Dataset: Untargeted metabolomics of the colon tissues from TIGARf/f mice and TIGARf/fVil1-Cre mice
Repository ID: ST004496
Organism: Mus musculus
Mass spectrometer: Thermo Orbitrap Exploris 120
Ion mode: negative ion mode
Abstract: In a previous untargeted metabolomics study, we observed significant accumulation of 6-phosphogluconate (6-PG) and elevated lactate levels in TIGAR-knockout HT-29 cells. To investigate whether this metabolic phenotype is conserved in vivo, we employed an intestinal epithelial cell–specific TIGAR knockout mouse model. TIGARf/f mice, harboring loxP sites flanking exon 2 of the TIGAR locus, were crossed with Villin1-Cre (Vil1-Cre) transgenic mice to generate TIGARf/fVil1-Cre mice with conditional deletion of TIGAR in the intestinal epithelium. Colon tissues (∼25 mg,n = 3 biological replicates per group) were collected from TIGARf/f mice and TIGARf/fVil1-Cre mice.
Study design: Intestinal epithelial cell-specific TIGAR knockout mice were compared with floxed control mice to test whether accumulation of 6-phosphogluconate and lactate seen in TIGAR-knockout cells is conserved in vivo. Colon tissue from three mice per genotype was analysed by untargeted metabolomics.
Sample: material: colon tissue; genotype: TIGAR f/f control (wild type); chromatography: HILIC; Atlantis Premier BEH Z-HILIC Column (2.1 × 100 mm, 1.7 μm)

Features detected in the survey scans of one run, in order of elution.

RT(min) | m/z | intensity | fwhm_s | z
4.39 | 114.0561 | 4.5e5 | 13 | -
4.40 | 75.0088 | 7.4e5 | 2 | -
4.40 | 203.0231 | 6.0e5 | 14 | -
4.40 | 134.0472 | 4.2e5 | 18 | -
4.41 | 196.0544 | 9.4e5 | 2 | -
4.41 | 156.0278 | 9.0e5 | 2 | -
4.41 | 85.0295 | 7.2e5 | 1 | -
4.41 | 145.0618 | 6.2e5 | 1 | -
4.41 | 259.0912 | 5.6e5 | 2 | -
4.41 | 173.0091 | 3.8e5 | 2 | -
4.41 | 87.0087 | 2.9e6 | 1 | -
4.41 | 149.0455 | 5.5e5 | 3 | -
4.41 | 215.0649 | 5.1e5 | 2 | -
4.42 | 135.0299 | 3.0e6 | 5 | 1
4.42 | 239.0772 | 1.0e6 | 3 | 1
4.42 | 161.0455 | 6.1e5 | 4 | -
4.42 | 280.0286 | 4.9e5 | 3 | -
4.42 | 159.0023 | 4.5e5 | 2 | -
4.42 | 320.0341 | 3.8e5 | 3 | -
4.42 | 177.0290 | 1.5e6 | 1 | -
4.42 | 142.9985 | 1.3e6 | 2 | -
4.42 | 147.0299 | 1.1e6 | 2 | -
4.42 | 376.1179 | 6.1e5 | 5 | 1
4.42 | 254.0882 | 5.4e5 | 2 | -
4.42 | 189.0880 | 3.7e5 | 4 | -
4.43 | 177.0404 | 1.0e6 | 4 | 1
4.43 | 72.9931 | 4.7e5 | 1 | -
4.43 | 156.0279 | 2.2e6 | 3 | -
4.43 | 75.0088 | 1.2e6 | 9 | -
4.43 | 190.0357 | 1.1e6 | 2 | -
4.43 | 102.0197 | 6.6e5 | 3 | -
4.43 | 186.0408 | 3.5e5 | 5 | -
4.43 | 165.0404 | 1.9e6 | 4 | -
4.43 | 147.0299 | 1.2e6 | 4 | -
4.43 | 361.0123 | 3.7e5 | 2 | -
4.44 | 112.0517 | 2.6e6 | 10 | -
4.44 | 175.0194 | 2.6e6 | 2 | -
4.44 | 175.0326 | 3.9e5 | 1 | -
4.44 | 230.0394 | 9.3e5 | 3 | -
4.44 | 171.0387 | 7.6e5 | 4 | -
4.45 | 101.0244 | 2.8e6 | 2 | -
4.45 | 103.0037 | 1.3e6 | 7 | -
4.45 | 234.9915 | 1.3e6 | 4 | -
4.45 | 187.0976 | 8.6e5 | 3 | -
4.45 | 174.0171 | 7.4e5 | 5 | -
4.45 | 260.0024 | 7.0e5 | 4 | -
4.45 | 219.0318 | 6.2e5 | 4 | -
4.45 | 112.9881 | 6.0e5 | 3 | -
4.45 | 257.0779 | 5.3e5 | 2 | -
4.45 | 216.0364 | 6.1e5 | 4 | -
4.45 | 620.3093 | 5.1e5 | 2 | -
4.45 | 253.0021 | 4.6e5 | 3 | -
4.46 | 173.0092 | 2.9e6 | 4 | 1
4.46 | 72.9931 | 1.6e6 | 5 | -
4.46 | 72.0172 | 7.5e5 | 5 | -
4.46 | 279.2330 | 3.6e5 | 61 | -
4.46 | 667.2203 | 3.6e5 | 6 | 2
4.46 | 83.0138 | 1.0e6 | 6 | -
4.46 | 111.0088 | 6.5e5 | 4 | -
4.46 | 226.9965 | 4.4e5 | 3 | -
4.47 | 191.0197 | 1.7e6 | 7 | 1
4.47 | 201.0212 | 5.2e5 | 5 | -
4.47 | 85.0295 | 3.3e6 | 5 | -
4.47 | 127.0037 | 2.3e6 | 4 | -
4.47 | 99.0088 | 1.8e6 | 6 | -
4.47 | 242.0758 | 1.5e6 | 2 | -
4.48 | 203.0866 | 2.6e6 | 5 | -
4.48 | 201.0710 | 1.2e6 | 5 | -
4.48 | 128.0353 | 2.4e6 | 2 | 1
4.48 | 114.0278 | 3.4e5 | 4 | -
4.48 | 131.0350 | 6.6e5 | 5 | -
4.48 | 211.0013 | 4.3e5 | 4 | -
4.48 | 254.0154 | 3.9e5 | 4 | -
4.48 | 152.9959 | 3.9e5 | 4 | -
4.48 | 620.8115 | 3.4e5 | 8 | -
4.49 | 373.0383 | 2.2e6 | 3 | 1
4.49 | 168.9893 | 1.1e6 | 9 | -
4.49 | 359.0422 | 3.0e6 | 2 | 1
4.49 | 133.0143 | 7.2e5 | 4 | -
4.49 | 358.0458 | 7.2e5 | 3 | -
4.50 | 101.0244 | 2.7e6 | 2 | -
4.50 | 175.0312 | 1.3e6 | 5 | -
4.50 | 389.0122 | 3.6e5 | 3 | -
4.50 | 541.0900 | 3.5e5 | 2 | -
4.50 | 281.2486 | 4.3e5 | 11 | -
4.50 | 175.0489 | 3.9e5 | 2 | -
4.51 | 128.0353 | 3.0e6 | 2 | -
4.51 | 142.9986 | 2.5e6 | 1 | -
4.51 | 343.0753 | 1.8e6 | 4 | 1
4.51 | 109.0408 | 1.8e6 | 3 | 1
4.51 | 175.0208 | 1.7e6 | 1 | -
4.51 | 481.1638 | 9.5e5 | 2 | -
4.51 | 679.1779 | 4.0e5 | 2 | -
4.52 | 227.0649 | 2.3e6 | 6 | -
4.52 | 329.0870 | 8.9e5 | 3 | -
4.52 | 563.1671 | 3.6e5 | 2 | -
4.52 | 84.0455 | 3.6e5 | 5 | -
4.52 | 142.9986 | 3.1e6 | 1 | 1
4.52 | 179.0560 | 2.0e6 | 1 | -
4.52 | 117.0194 | 1.0e6 | 4 | -
4.52 | 257.0781 | 5.4e5 | 3 | -
4.52 | 146.0590 | 4.4e5 | 2 | -
4.52 | 101.0720 | 4.3e5 | 4 | -
4.52 | 649.2149 | 4.1e5 | 2 | -
4.52 | 261.0075 | 3.7e5 | 2 | -
4.52 | 319.0784 | 3.6e5 | 2 | -
4.52 | 247.1300 | 3.4e5 | 3 | -
4.53 | 395.1155 | 3.9e5 | 4 | -
4.53 | 487.1779 | 3.4e5 | 3 | 1
4.53 | 87.0088 | 2.6e6 | 2 | -
4.53 | 73.0295 | 2.4e6 | 6 | -
4.53 | 378.1037 | 3.7e5 | 2 | -
4.54 | 321.0828 | 1.6e6 | 5 | -
4.54 | 167.0438 | 5.9e5 | 4 | -
4.54 | 333.0916 | 4.9e5 | 3 | -
4.54 | 146.9660 | 4.1e5 | 2 | -
4.54 | 471.1829 | 2.9e6 | 3 | -
4.54 | 118.0510 | 6.9e5 | 1 | -
4.54 | 388.1091 | 6.8e5 | 2 | 1
4.54 | 239.0399 | 4.6e5 | 3 | -
4.54 | 250.0181 | 3.9e5 | 3 | -
4.55 | 83.0251 | 6.3e5 | 13 | -
4.55 | 131.0462 | 8.9e5 | 1 | -
4.55 | 361.0901 | 3.6e5 | 2 | -
4.56 | 322.1133 | 8.4e5 | 3 | 1
4.56 | 113.0356 | 8.0e5 | 1 | -
4.56 | 472.1865 | 5.9e5 | 3 | 1
4.56 | 191.0197 | 1.6e6 | 2 | -
4.56 | 168.0431 | 5.5e5 | 1 | -
4.56 | 203.0231 | 5.2e5 | 5 | -
4.57 | 402.1642 | 1.4e6 | 4 | 1
4.57 | 286.1021 | 3.6e5 | 3 | -
4.57 | 223.0200 | 3.6e5 | 4 | -
4.57 | 103.0037 | 1.2e6 | 5 | -
4.57 | 444.1719 | 4.7e5 | 2 | 1
4.57 | 201.0881 | 4.2e5 | 3 | -
4.57 | 737.2261 | 4.1e5 | 4 | -
4.57 | 299.0972 | 1.6e6 | 3 | 1
4.57 | 87.0088 | 1.5e6 | 2 | -
4.58 | 114.0197 | 2.2e6 | 1 | -
4.58 | 101.0244 | 1.6e6 | 2 | -
4.58 | 457.1672 | 1.2e6 | 2 | 1
4.58 | 168.0778 | 1.0e6 | 5 | 1
4.58 | 177.0405 | 3.5e5 | 7 | -
4.58 | 331.1276 | 3.4e5 | 4 | -
4.58 | 216.0238 | 8.0e5 | 4 | -
4.59 | 129.0194 | 3.6e6 | 3 | -
4.59 | 135.0299 | 2.5e6 | 4 | -
4.59 | 75.0088 | 2.2e6 | 4 | -
4.59 | 118.0510 | 1.8e6 | 3 | 1
4.59 | 277.1405 | 1.3e6 | 3 | -
4.59 | 245.1143 | 7.7e5 | 7 | -
4.59 | 163.0248 | 6.5e5 | 5 | -
4.59 | 70.0298 | 5.0e5 | 1 | -
4.59 | 156.9908 | 4.7e5 | 7 | -
4.59 | 398.1193 | 2.2e6 | 5 | 1
4.59 | 305.1355 | 1.8e6 | 7 | 1
4.59 | 348.0865 | 9.6e5 | 4 | 1
4.59 | 272.0445 | 4.8e5 | 4 | -
4.59 | 134.0472 | 4.4e5 | 6 | -
4.59 | 175.0724 | 3.7e5 | 4 | -
4.60 | 87.0087 | 2.1e6 | 2 | -
4.60 | 272.0864 | 1.5e6 | 4 | 1
4.60 | 430.1563 | 6.9e5 | 2 | -
4.60 | 671.1965 | 6.3e5 | 4 | -
4.60 | 173.0931 | 5.8e5 | 7 | -
4.60 | 213.0492 | 4.5e5 | 4 | -
4.60 | 111.0200 | 3.8e5 | 7 | -
4.60 | 648.6739 | 3.5e5 | 3 | -
4.60 | 168.0431 | 1.9e6 | 4 | 1
4.60 | 655.2228 | 1.7e6 | 4 | 1
4.60 | 520.1225 | 6.4e5 | 4 | -
4.60 | 245.0756 | 5.3e5 | 4 | -
4.60 | 302.1012 | 4.5e5 | 4 | -
4.60 | 283.2643 | 3.6e5 | 27 | -
4.61 | 88.0404 | 3.3e6 | 4 | -
4.61 | 912.3254 | 1.1e6 | 4 | 1
4.61 | 499.1825 | 4.7e5 | 3 | -
4.61 | 299.1015 | 1.9e6 | 4 | 1
4.61 | 78.9590 | 1.6e6 | 5 | -
4.61 | 118.0510 | 1.3e6 | 2 | -
4.61 | 784.1498 | 1.1e6 | 7 | 1
4.61 | 70.0298 | 6.5e5 | 2 | -
4.61 | 78.9582 | 6.4e5 | 4 | -
4.62 | 202.0788 | 2.6e6 | 5 | 1
4.62 | 191.0197 | 2.4e6 | 3 | -
4.62 | 95.0251 | 1.3e6 | 4 | -
4.62 | 99.0088 | 1.2e6 | 6 | -
4.62 | 257.0431 | 1.2e6 | 4 | -
4.62 | 428.1088 | 1.1e6 | 4 | 1
4.62 | 770.3012 | 4.1e5 | 4 | 1
4.62 | 319.0912 | 1.4e6 | 5 | 1
4.62 | 105.0387 | 1.0e6 | 2 | -
4.62 | 201.0709 | 7.0e5 | 5 | -
4.62 | 645.2516 | 4.8e5 | 3 | 1
4.62 | 171.0064 | 1.4e6 | 5 | -
4.62 | 72.0091 | 1.4e6 | 3 | -
4.62 | 152.9958 | 1.3e6 | 6 | -
4.62 | 133.0143 | 1.2e6 | 4 | -
4.62 | 618.2408 | 5.5e5 | 3 | 1
